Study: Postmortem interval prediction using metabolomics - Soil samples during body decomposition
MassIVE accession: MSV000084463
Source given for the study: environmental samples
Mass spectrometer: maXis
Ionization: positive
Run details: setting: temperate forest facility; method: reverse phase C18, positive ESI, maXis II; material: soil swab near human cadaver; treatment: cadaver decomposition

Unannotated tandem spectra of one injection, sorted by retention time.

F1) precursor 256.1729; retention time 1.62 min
(103.070 5%); (107.094 12%); (111.078 11%); (125.100 17%); (133.081 11%); (137.126 13%); (163.074 16%); (177.092 7%); (195.087 10%); (203.940 12%); (209.243 3%); (219.212 9%); (220.214 9%); (237.057 7%); (239.079 10%); (239.119 11%); (239.147 100%); (240.151 32%); (244.991 11%); (252.867 6%); (253.839 8%)

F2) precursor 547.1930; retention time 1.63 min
(174.935 3%); (217.771 2%); (233.074 14%); (234.055 2%); (234.086 1%); (335.264 1%); (337.022 4%); (337.105 100%); (337.264 2%); (338.099 12%); (339.102 8%); (348.915 1%); (365.133 1%); (366.152 2%); (369.189 2%); (370.969 2%); (418.009 2%); (498.983 2%); (509.996 2%); (547.196 2%)

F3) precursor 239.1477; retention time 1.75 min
(105.035 13%); (109.091 10%); (133.084 19%); (134.099 13%); (151.103 8%); (163.072 6%); (177.112 11%); (205.218 7%); (219.046 11%); (223.117 6%); (233.034 8%); (233.061 10%); (239.148 100%)

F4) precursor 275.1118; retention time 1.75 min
(152.076 10%); (191.019 16%); (203.062 13%); (230.960 6%); (250.930 13%); (257.145 6%); (259.063 12%); (273.186 14%); (273.220 7%); (275.110 100%)

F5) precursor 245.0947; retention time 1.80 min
(105.034 23%); (193.044 16%); (198.078 15%); (203.030 53%); (226.993 5%); (245.097 100%)

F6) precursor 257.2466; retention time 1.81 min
(112.937 9%); (145.132 57%); (145.994 45%); (163.058 52%); (164.078 27%); (203.890 52%); (212.067 56%); (224.142 35%); (229.070 41%); (239.146 100%); (241.188 37%)

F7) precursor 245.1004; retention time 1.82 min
(123.079 15%); (184.108 4%); (190.157 14%); (203.036 34%); (204.041 14%); (209.144 20%); (217.072 9%); (221.988 11%); (236.100 10%); (243.144 13%); (245.100 100%)

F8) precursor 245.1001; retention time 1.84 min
(165.087 32%); (183.168 24%); (200.965 23%); (202.948 12%); (203.028 100%); (203.250 9%); (204.037 26%); (205.048 19%); (220.204 39%); (226.804 18%); (228.872 13%); (235.091 25%)

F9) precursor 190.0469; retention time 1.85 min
(119.081 100%); (125.096 86%); (143.996 98%); (145.985 29%); (162.053 82%)

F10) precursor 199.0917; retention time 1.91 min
(91.039 15%); (135.112 18%); (138.098 22%); (138.862 8%); (182.129 18%); (199.094 100%)

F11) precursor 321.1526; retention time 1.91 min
(215.032 26%); (238.092 10%); (261.100 13%); (263.162 22%); (303.133 100%); (304.140 17%); (305.060 7%); (305.154 27%); (319.131 19%); (319.204 20%)

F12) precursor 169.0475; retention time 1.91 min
(133.102 95%); (141.053 100%); (141.087 63%)

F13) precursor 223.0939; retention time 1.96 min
(204.128 98%); (205.079 89%); (215.006 100%)

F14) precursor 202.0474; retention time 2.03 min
(125.058 5%); (126.057 14%); (155.974 12%); (183.111 12%); (183.127 13%); (184.140 4%); (197.054 24%); (202.044 100%)

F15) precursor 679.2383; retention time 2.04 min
(243.102 2%); (335.162 1%); (337.102 48%); (338.041 2%); (338.103 10%); (339.085 2%); (365.017 3%); (365.137 100%); (366.081 2%); (366.139 23%); (367.142 4%); (407.033 1%); (458.731 1%); (464.052 1%); (533.122 1%); (656.247 1%); (661.117 1%); (677.306 1%)

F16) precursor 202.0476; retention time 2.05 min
(105.027 9%); (111.067 12%); (151.042 13%); (179.041 3%); (183.107 10%); (185.115 11%); (202.047 100%)

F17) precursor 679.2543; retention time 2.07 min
(164.979 1%); (315.084 1%); (336.298 1%); (336.958 1%); (337.015 2%); (337.104 74%); (338.107 14%); (339.023 1%); (339.114 1%); (365.024 2%); (365.134 100%); (365.934 1%); (366.078 1%); (366.140 18%); (367.120 2%); (380.250 1%); (468.167 2%)

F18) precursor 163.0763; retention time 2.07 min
(91.057 14%); (105.014 11%); (105.031 15%); (163.073 100%)

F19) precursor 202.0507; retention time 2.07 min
(166.091 8%); (178.989 9%); (202.048 100%)

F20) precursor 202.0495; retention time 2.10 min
(86.063 100%); (119.085 74%); (166.085 99%); (167.101 62%); (169.007 85%); (183.140 50%); (184.133 54%); (187.070 71%)

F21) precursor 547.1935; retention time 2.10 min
(111.115 3%); (117.054 5%); (167.108 4%); (180.074 4%); (211.995 4%); (233.077 27%); (234.082 6%); (235.173 3%); (284.018 4%); (291.113 3%); (321.129 5%); (335.145 3%); (337.032 9%); (337.055 10%); (337.104 100%); (338.107 27%); (339.089 6%); (365.114 3%); (365.153 5%); (367.151 4%); (409.205 3%); (415.057 3%)

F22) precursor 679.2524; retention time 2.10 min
(243.103 3%); (302.989 2%); (336.997 2%); (337.105 43%); (337.756 1%); (338.109 15%); (339.109 3%); (363.107 2%); (365.027 1%); (365.133 100%); (366.081 2%); (366.134 26%); (367.129 3%); (367.206 2%); (368.137 2%); (369.048 2%); (419.051 2%); (443.261 1%); (453.016 2%); (496.165 1%); (592.189 1%); (616.045 1%)

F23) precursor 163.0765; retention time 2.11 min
(105.030 11%); (163.074 100%)

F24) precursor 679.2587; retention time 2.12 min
(106.008 2%); (158.142 2%); (243.094 1%); (244.016 1%); (326.127 1%); (336.999 2%); (337.104 74%); (338.104 14%); (339.103 1%); (339.130 1%); (364.970 2%); (365.135 100%); (366.050 1%); (366.081 2%); (366.135 25%); (367.084 1%); (367.140 3%); (368.125 2%); (375.158 1%); (429.202 2%); (441.150 1%); (643.155 1%)

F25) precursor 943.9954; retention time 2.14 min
(150.068 10%); (181.078 8%); (208.027 14%); (249.151 10%); (264.967 10%); (314.777 11%); (330.973 6%); (358.766 6%); (424.484 11%); (428.949 6%); (480.447 9%); (480.486 12%); (593.192 9%); (628.640 5%); (631.107 13%); (644.919 7%); (708.258 11%); (712.979 6%); (789.972 9%); (791.994 10%); (901.880 16%); (943.993 100%)

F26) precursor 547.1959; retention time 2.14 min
(163.061 3%); (199.027 3%); (224.805 2%); (233.034 2%); (233.078 21%); (247.088 3%); (269.084 2%); (311.022 2%); (336.974 4%); (337.103 100%); (337.207 2%); (337.361 2%); (338.057 2%); (338.110 20%); (339.092 2%); (373.221 1%); (406.170 1%); (413.275 1%); (478.948 1%); (489.077 3%); (509.049 2%); (529.505 2%)

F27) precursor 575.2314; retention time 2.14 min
(126.085 11%); (182.971 10%); (185.056 9%); (193.099 10%); (233.058 10%); (233.079 11%); (244.965 8%); (261.107 38%); (262.094 12%); (265.102 10%); (337.106 76%); (338.080 8%); (363.751 7%); (364.010 12%); (365.098 23%); (365.137 100%); (366.113 13%); (366.138 21%); (367.135 8%); (409.120 13%); (439.927 7%); (511.112 12%)

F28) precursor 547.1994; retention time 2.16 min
(160.988 2%); (198.014 2%); (207.091 1%); (230.986 1%); (231.063 2%); (233.076 12%); (252.152 2%); (261.103 2%); (303.065 1%); (337.021 4%); (337.104 100%); (338.107 17%); (339.120 2%); (350.919 1%); (355.090 2%); (385.072 2%); (479.125 2%); (479.172 2%); (499.121 2%); (509.314 2%); (545.205 2%); (547.195 2%)

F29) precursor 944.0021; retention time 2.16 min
(302.858 11%); (400.928 8%); (450.135 15%); (546.915 4%); (565.963 8%); (582.906 8%); (593.106 10%); (626.893 10%); (643.030 5%); (710.976 6%); (790.016 7%); (829.906 5%); (870.726 8%); (943.994 100%)

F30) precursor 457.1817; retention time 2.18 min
(163.057 9%); (178.042 5%); (220.130 6%); (223.065 7%); (231.062 5%); (262.067 10%); (287.066 7%); (294.876 3%); (308.210 7%); (342.976 4%); (346.806 8%); (376.206 7%); (378.112 7%); (393.212 66%); (394.173 6%); (394.202 19%); (397.862 4%); (431.080 5%); (434.982 8%); (455.088 8%); (455.325 6%); (457.181 100%)

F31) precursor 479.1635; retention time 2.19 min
(95.004 18%); (133.048 19%); (168.063 13%); (179.119 12%); (185.021 14%); (185.081 17%); (198.075 10%); (209.075 20%); (227.095 10%); (228.047 11%); (229.061 13%); (233.032 10%); (233.095 12%); (239.060 15%); (251.126 10%); (264.095 11%); (267.083 11%); (267.163 11%); (278.083 10%); (281.085 25%); (435.106 10%); (479.160 100%)

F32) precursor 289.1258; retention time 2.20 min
(127.852 3%); (132.103 5%); (165.048 6%); (217.103 4%); (221.067 10%); (224.080 7%); (227.919 6%); (257.044 7%); (287.271 11%); (289.127 100%)

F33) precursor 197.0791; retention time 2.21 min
(125.046 9%); (125.062 16%); (135.115 11%); (139.070 10%); (160.977 15%); (174.964 10%); (178.969 14%); (179.068 24%); (181.119 7%); (182.053 4%); (197.077 100%)

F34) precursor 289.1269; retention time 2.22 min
(118.088 84%); (153.010 89%); (163.022 70%); (165.061 78%); (175.043 100%); (201.024 87%); (223.030 48%); (228.139 28%); (233.017 42%); (270.131 77%); (271.192 45%)

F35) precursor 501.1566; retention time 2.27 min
(139.036 38%); (158.071 46%); (182.967 48%); (183.000 24%); (185.082 37%); (233.073 36%); (234.084 30%); (261.093 41%); (293.056 39%); (341.044 22%); (342.094 31%); (349.122 39%); (369.060 30%); (369.121 31%); (385.043 30%); (404.234 32%); (411.117 15%); (421.240 38%); (437.164 18%); (437.234 100%); (438.240 50%); (499.146 36%)

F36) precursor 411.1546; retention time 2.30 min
(167.072 17%); (208.998 16%); (233.076 18%); (234.071 25%); (236.102 17%); (249.057 19%); (251.063 17%); (265.247 19%); (281.094 24%); (295.148 26%); (320.168 24%); (321.121 21%); (365.039 17%); (365.150 100%); (366.141 29%); (367.145 20%); (374.970 13%); (391.136 13%); (391.163 15%); (391.196 13%); (395.152 12%); (409.204 43%)

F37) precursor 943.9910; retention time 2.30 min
(318.133 6%); (338.099 4%); (368.444 8%); (370.772 3%); (384.936 6%); (491.065 6%); (496.305 3%); (502.927 7%); (503.142 4%); (513.231 4%); (556.090 5%); (627.297 7%); (655.273 3%); (663.375 3%); (737.284 3%); (888.945 6%); (941.324 4%); (943.982 100%)

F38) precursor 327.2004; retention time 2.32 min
(88.022 4%); (89.062 5%); (105.027 4%); (131.057 5%); (133.086 27%); (145.053 3%); (151.098 4%); (172.066 6%); (177.115 18%); (195.094 5%); (213.100 4%); (221.137 13%); (222.136 3%); (222.987 5%); (239.156 7%); (283.164 5%); (283.186 4%); (284.176 8%); (284.970 5%); (285.282 4%); (325.141 7%); (327.197 100%)

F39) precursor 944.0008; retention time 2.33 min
(241.096 60%); (319.154 67%); (321.944 48%); (330.045 100%); (330.943 72%); (337.080 52%); (398.143 78%); (406.990 43%); (453.927 73%); (454.950 53%); (532.983 78%); (548.042 50%); (565.969 53%); (566.965 40%); (603.870 67%); (647.122 67%); (647.205 40%); (658.982 58%); (677.931 77%); (761.191 67%); (788.459 93%); (931.114 40%)

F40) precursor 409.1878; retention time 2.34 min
(163.079 39%); (167.017 33%); (189.031 57%); (195.114 34%); (204.065 39%); (233.019 37%); (233.052 55%); (239.036 70%); (277.104 35%); (297.093 47%); (321.180 40%); (326.123 47%); (340.181 27%); (340.241 28%); (357.228 27%); (365.143 92%); (374.174 39%); (391.151 33%); (391.171 29%); (391.204 100%); (407.203 35%); (407.359 45%)

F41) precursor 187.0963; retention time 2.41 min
(93.067 17%); (95.085 97%); (123.075 74%); (141.095 80%); (159.100 100%); (159.977 59%); (169.074 62%); (169.090 65%); (169.973 61%)

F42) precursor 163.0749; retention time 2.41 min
(91.021 7%); (105.034 22%); (139.983 3%); (163.078 100%)

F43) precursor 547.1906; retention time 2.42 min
(163.072 4%); (220.163 3%); (233.078 18%); (234.069 3%); (237.072 5%); (264.182 7%); (284.127 3%); (308.187 3%); (337.026 6%); (337.101 100%); (338.049 4%); (338.104 22%); (339.034 3%); (339.114 5%); (365.148 4%); (481.270 13%); (482.264 5%); (483.261 5%); (508.989 3%); (545.110 6%); (545.180 15%); (545.236 34%)

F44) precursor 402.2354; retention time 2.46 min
(88.063 7%); (103.036 33%); (131.058 9%); (133.072 12%); (133.090 14%); (147.048 9%); (147.071 12%); (164.084 11%); (171.049 12%); (175.066 12%); (175.096 10%); (233.081 7%); (253.166 12%); (273.079 13%); (280.114 9%); (321.300 10%); (337.083 9%); (339.201 15%); (343.112 10%); (385.208 100%); (386.186 13%); (400.058 8%)

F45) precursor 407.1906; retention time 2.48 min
(129.060 10%); (149.055 10%); (163.065 12%); (185.074 12%); (209.084 10%); (211.128 10%); (233.035 14%); (233.090 12%); (239.009 17%); (301.108 13%); (313.192 9%); (317.185 9%); (337.094 14%); (338.072 11%); (338.113 19%); (339.218 20%); (349.087 10%); (357.229 16%); (371.191 9%); (385.162 9%); (390.153 13%); (407.187 100%)

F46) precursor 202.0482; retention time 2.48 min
(87.035 7%); (95.034 8%); (99.051 7%); (113.093 7%); (174.049 8%); (187.023 6%); (202.046 100%)

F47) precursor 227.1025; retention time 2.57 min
(95.084 39%); (105.035 33%); (107.042 46%); (145.920 28%); (149.057 95%); (161.067 97%); (161.098 35%); (173.134 52%); (187.095 47%); (189.042 78%); (191.144 62%); (196.077 54%); (199.041 44%); (205.091 43%); (207.025 34%); (207.041 55%); (209.148 69%); (211.095 100%); (223.034 38%); (223.053 32%)

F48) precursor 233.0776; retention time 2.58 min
(105.039 5%); (134.074 1%); (160.995 2%); (179.107 3%); (181.102 4%); (201.112 4%); (203.076 5%); (205.017 3%); (217.147 4%); (233.077 100%)

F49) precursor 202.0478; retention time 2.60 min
(116.979 10%); (125.152 5%); (174.056 11%); (184.136 17%); (187.094 12%); (202.049 100%)

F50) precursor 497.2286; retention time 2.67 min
(113.051 5%); (186.152 7%); (190.072 6%); (233.030 5%); (236.041 5%); (257.052 6%); (267.165 5%); (275.103 9%); (284.897 6%); (285.111 5%); (319.005 5%); (337.097 9%); (344.010 5%); (348.106 6%); (351.088 5%); (389.136 5%); (437.215 10%); (495.041 5%); (495.161 10%); (495.187 13%); (495.241 100%); (497.229 69%)

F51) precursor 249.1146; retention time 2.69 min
(141.092 42%); (170.057 28%); (191.110 39%); (204.072 24%); (205.095 31%); (221.015 46%); (227.109 100%); (231.122 19%)

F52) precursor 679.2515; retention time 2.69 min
(253.029 2%); (299.079 1%); (307.210 1%); (324.966 1%); (337.103 55%); (337.157 1%); (338.058 2%); (338.110 8%); (339.109 2%); (362.119 1%); (362.160 1%); (365.134 100%); (366.038 2%); (366.140 27%); (367.113 3%); (367.143 2%); (384.072 1%); (398.260 1%); (450.004 1%); (613.288 2%); (613.332 1%); (613.370 1%)

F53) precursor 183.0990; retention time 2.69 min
(95.048 13%); (99.076 5%); (141.953 20%); (159.972 21%); (177.900 17%); (183.098 100%)

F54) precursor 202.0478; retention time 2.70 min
(109.106 9%); (119.089 10%); (143.096 8%); (143.110 18%); (167.099 17%); (183.137 4%); (199.056 16%); (202.045 100%)

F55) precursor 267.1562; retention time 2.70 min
(158.075 15%); (160.984 12%); (187.087 24%); (197.089 9%); (204.080 13%); (219.088 7%); (221.149 9%); (223.197 15%); (225.118 12%); (249.045 14%); (249.109 100%); (249.151 31%); (251.161 13%); (267.153 97%)

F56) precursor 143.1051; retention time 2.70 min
(97.101 45%); (107.082 7%); (119.035 7%); (125.097 100%); (143.103 51%)

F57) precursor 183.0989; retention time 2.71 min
(99.034 19%); (109.101 13%); (131.974 5%); (141.949 12%); (141.963 19%); (148.969 12%); (156.136 6%); (159.953 10%); (165.080 18%); (166.103 12%); (183.098 100%)

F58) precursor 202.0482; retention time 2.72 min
(143.106 15%); (144.110 4%); (161.073 8%); (178.999 5%); (184.025 8%); (184.124 5%); (202.047 100%)

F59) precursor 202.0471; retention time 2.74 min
(80.943 8%); (87.027 18%); (135.114 16%); (141.066 10%); (165.083 10%); (202.048 100%)

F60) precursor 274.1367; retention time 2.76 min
(113.061 59%); (125.095 68%); (133.086 47%); (151.854 20%); (163.076 60%); (177.111 45%); (186.105 51%); (189.073 49%); (195.070 91%); (217.086 42%); (229.991 45%); (238.102 61%); (241.137 50%); (251.083 44%); (274.139 100%)

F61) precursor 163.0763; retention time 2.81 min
(104.997 12%); (105.032 43%); (122.879 14%); (163.077 100%)

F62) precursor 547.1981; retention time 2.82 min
(177.120 3%); (207.137 3%); (221.131 3%); (233.077 15%); (233.983 2%); (234.075 3%); (307.133 2%); (321.134 3%); (336.739 3%); (337.029 5%); (337.105 100%); (337.252 2%); (338.053 3%); (338.108 24%); (339.126 3%); (339.198 2%); (347.045 2%); (351.100 2%); (365.156 3%); (408.130 2%); (528.331 2%); (545.275 2%)

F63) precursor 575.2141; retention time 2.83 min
(167.068 3%); (227.068 3%); (233.078 3%); (243.101 4%); (249.078 3%); (261.071 4%); (261.115 7%); (313.018 3%); (337.006 4%); (337.104 24%); (338.076 4%); (365.051 4%); (365.138 40%); (366.129 9%); (367.105 4%); (367.150 5%); (403.167 3%); (407.054 3%); (502.848 4%); (572.310 15%); (573.350 3%); (575.211 100%)
